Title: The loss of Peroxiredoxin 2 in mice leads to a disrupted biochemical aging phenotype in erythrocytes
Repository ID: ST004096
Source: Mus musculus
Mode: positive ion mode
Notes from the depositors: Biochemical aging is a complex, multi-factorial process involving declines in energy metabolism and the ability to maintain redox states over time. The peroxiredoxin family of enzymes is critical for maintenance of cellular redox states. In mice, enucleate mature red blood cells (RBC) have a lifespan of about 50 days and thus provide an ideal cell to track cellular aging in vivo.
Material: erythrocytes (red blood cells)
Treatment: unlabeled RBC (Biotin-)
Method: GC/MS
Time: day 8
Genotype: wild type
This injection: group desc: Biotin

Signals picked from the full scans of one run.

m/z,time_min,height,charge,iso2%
135.2,11.78,7.4e4,-,-
96.2,11.78,6.9e4,-,-
100.0,11.78,6.2e4,-,-
133.0,11.78,9.1e4,-,-
267.2,11.80,6.5e4,1,-
209.1,11.81,8.9e4,-,-
298.9,11.81,1.4e5,-,-
193.2,11.81,6.2e4,-,-
74.2,11.82,7.5e4,-,-
146.8,11.86,2.2e5,-,-
206.8,11.87,2.7e5,-,-
211.1,11.88,7.5e4,-,-
300.0,11.88,9.5e4,-,-
77.0,11.89,9.0e4,-,-
96.1,11.91,6.6e4,-,-
93.0,11.92,6.5e4,-,-
210.5,11.93,2.1e5,-,-
225.0,11.93,1.6e5,-,-
209.1,11.93,1.2e5,-,-
385.4,11.93,9.6e4,-,-
252.8,11.93,9.1e4,-,-
314.5,11.93,9.0e4,-,-
285.2,11.93,8.7e4,-,-
148.5,11.93,8.4e4,-,-
451.2,11.93,8.1e4,-,-
387.2,11.93,2.8e5,1,-
315.2,11.93,2.7e5,-,-
369.1,11.93,2.4e5,1,-
217.1,11.93,1.8e5,1,14
253.2,11.93,1.7e5,-,-
227.0,11.93,1.4e5,-,-
283.1,11.93,1.3e5,-,-
242.8,11.93,1.1e5,-,-
193.2,11.93,1.0e5,-,-
316.2,11.93,1.0e5,1,-
296.1,11.93,9.6e4,-,-
206.2,11.93,9.5e4,-,-
389.2,11.93,8.4e4,-,-
269.1,11.93,8.3e4,-,-
317.0,11.93,7.9e4,-,-
195.2,11.93,7.9e4,-,-
386.3,11.93,7.6e4,-,-
135.2,11.93,7.2e4,-,-
55.1,11.93,7.0e4,-,-
131.2,11.93,6.6e4,-,-
225.4,11.93,6.5e4,-,-
341.1,11.93,1.0e5,-,-
71.9,11.93,1.0e5,-,-
313.0,11.93,7.2e4,-,-
267.1,11.93,7.1e4,-,-
226.1,11.93,6.2e4,-,-
77.0,11.94,8.8e4,-,-
217.3,11.94,6.4e4,-,-
56.1,11.96,8.9e4,-,-
57.1,11.96,6.8e4,-,-
72.1,12.01,6.2e4,-,-
299.2,12.01,2.1e5,1,18
148.2,12.01,8.6e4,-,-
191.2,12.02,1.1e5,-,-
227.1,12.02,9.9e4,-,-
342.2,12.02,8.0e4,-,-
211.1,12.02,7.9e4,-,-
221.1,12.02,7.1e4,-,-
369.1,12.02,6.4e4,1,-
315.2,12.02,7.3e4,-,-
210.6,12.03,6.4e4,-,-
72.4,12.03,1.2e5,-,-
66.1,12.05,6.5e4,-,-
133.2,12.06,8.6e4,-,-
201.4,12.06,7.9e4,-,-
193.1,12.06,7.2e4,-,-
69.1,12.06,1.2e5,-,-
116.2,12.06,1.1e5,-,-
54.1,12.06,7.3e4,-,-
202.3,12.06,6.2e4,-,-
339.3,12.07,2.9e5,1,-
55.1,12.07,2.6e5,-,-
96.1,12.07,1.8e5,-,-
57.1,12.07,1.1e5,-,-
74.1,12.07,9.6e4,-,-
68.1,12.07,9.2e4,-,-
67.2,12.07,9.2e4,-,-
145.0,12.07,9.0e4,-,-
81.2,12.07,7.4e4,-,-
95.1,12.07,7.1e4,-,-
76.0,12.07,6.5e4,-,-
132.2,12.07,6.3e4,-,-
128.2,12.07,6.2e4,-,-
74.3,12.07,1.2e5,-,-
217.2,12.07,7.8e4,-,-
149.1,12.07,7.5e4,-,-
129.1,12.09,8.0e4,-,-
145.5,12.09,7.2e4,-,-
56.1,12.09,6.6e4,-,-
146.6,12.10,1.2e5,-,-
148.1,12.12,8.6e4,-,-
132.8,12.13,6.9e4,-,-
281.2,12.14,1.4e5,-,-
217.2,12.15,8.3e4,-,-
132.1,12.15,3.0e5,-,-
55.2,12.15,2.0e5,-,-
72.3,12.15,1.8e5,-,-
146.6,12.15,1.1e5,-,-
69.0,12.15,1.0e5,-,-
57.1,12.15,9.5e4,-,-
67.2,12.15,9.4e4,-,-
118.0,12.15,7.0e4,-,-
297.5,12.15,6.5e4,-,-
81.2,12.15,6.2e4,-,-
129.1,12.16,3.1e5,1,-
131.1,12.16,2.1e5,-,-
116.2,12.16,1.3e5,-,-
128.7,12.16,1.1e5,-,-
148.2,12.16,8.9e4,-,-
143.1,12.16,7.2e4,-,-
201.2,12.16,6.9e4,-,-
185.2,12.16,6.3e4,-,-
133.1,12.16,8.3e4,-,-
96.1,12.16,8.0e4,-,-
191.0,12.17,1.2e5,-,-
206.1,12.18,6.2e4,-,-
172.1,12.20,2.3e5,-,-
214.4,12.20,1.7e5,1,-
117.3,12.20,1.4e5,-,-
155.6,12.20,1.3e5,-,-
128.1,12.20,1.2e5,-,-
200.3,12.20,1.1e5,-,-
157.1,12.20,1.1e5,-,-
173.1,12.20,9.3e4,-,-
186.4,12.20,7.5e4,-,-
188.2,12.20,6.9e4,-,-
205.3,12.20,6.3e4,-,-
115.2,12.20,2.6e5,-,-
86.1,12.20,2.4e5,-,-
201.2,12.20,1.7e5,-,-
142.2,12.20,1.6e5,-,-
170.3,12.20,1.6e5,-,-
129.1,12.20,1.5e5,-,-
100.2,12.20,1.4e5,-,-
59.1,12.20,1.3e5,-,-
171.3,12.20,1.1e5,-,-
154.2,12.20,1.0e5,-,-
157.4,12.20,1.0e5,-,-
114.1,12.20,9.1e4,-,-
130.1,12.20,9.0e4,-,-
200.1,12.20,8.2e4,-,-
159.2,12.20,7.8e4,-,-
208.1,12.21,1.7e5,-,-
66.0,12.22,6.3e4,-,-
129.0,12.23,6.8e4,-,-
149.1,12.24,7.8e4,-,-
193.2,12.24,6.8e4,-,-
191.2,12.26,7.4e4,-,-
209.1,12.26,1.1e5,-,-
133.1,12.29,7.8e4,-,-
205.6,12.35,6.4e4,-,-
72.4,12.35,1.5e5,-,-
74.1,12.35,9.3e4,-,-
204.1,12.36,1.3e5,-,-
209.1,12.36,1.2e5,-,-
193.1,12.36,6.3e4,-,-
93.1,12.37,6.9e4,-,-
311.3,12.37,6.2e4,-,-
149.1,12.40,6.5e4,-,-
72.3,12.40,1.1e5,-,-
74.4,12.40,8.5e4,-,-
104.1,12.41,2.4e5,-,-
105.1,12.41,2.4e5,-,-
90.0,12.41,2.0e5,-,-
119.1,12.41,1.6e5,-,-
301.2,12.41,1.3e5,-,-
83.2,12.41,7.5e4,-,-
81.0,12.41,7.2e4,-,-
115.1,12.41,6.6e4,-,-
55.1,12.42,2.6e5,-,-
71.2,12.42,2.3e5,-,-
69.1,12.42,2.0e5,-,-
56.2,12.42,1.7e5,-,-
77.1,12.42,1.7e5,-,-
134.2,12.42,1.5e5,-,-
78.0,12.42,1.5e5,-,-
103.3,12.42,1.3e5,-,-
106.0,12.42,1.2e5,-,-
65.2,12.42,1.0e5,-,-
79.0,12.42,9.6e4,-,-
117.0,12.42,9.5e4,-,-
132.2,12.42,6.6e4,-,-
70.1,12.42,6.2e4,-,-
146.6,12.42,1.5e5,-,-
221.3,12.42,6.7e4,-,-
74.0,12.43,1.0e5,-,-
355.1,12.43,6.3e4,-,-
205.5,12.44,8.7e4,-,-
281.1,12.45,1.6e5,-,-
221.1,12.47,7.8e4,-,-
206.4,12.48,1.4e5,-,-
129.1,12.48,6.8e4,-,-
148.1,12.49,1.0e5,-,-
209.2,12.49,8.8e4,1,-
86.3,12.50,8.0e4,-,-
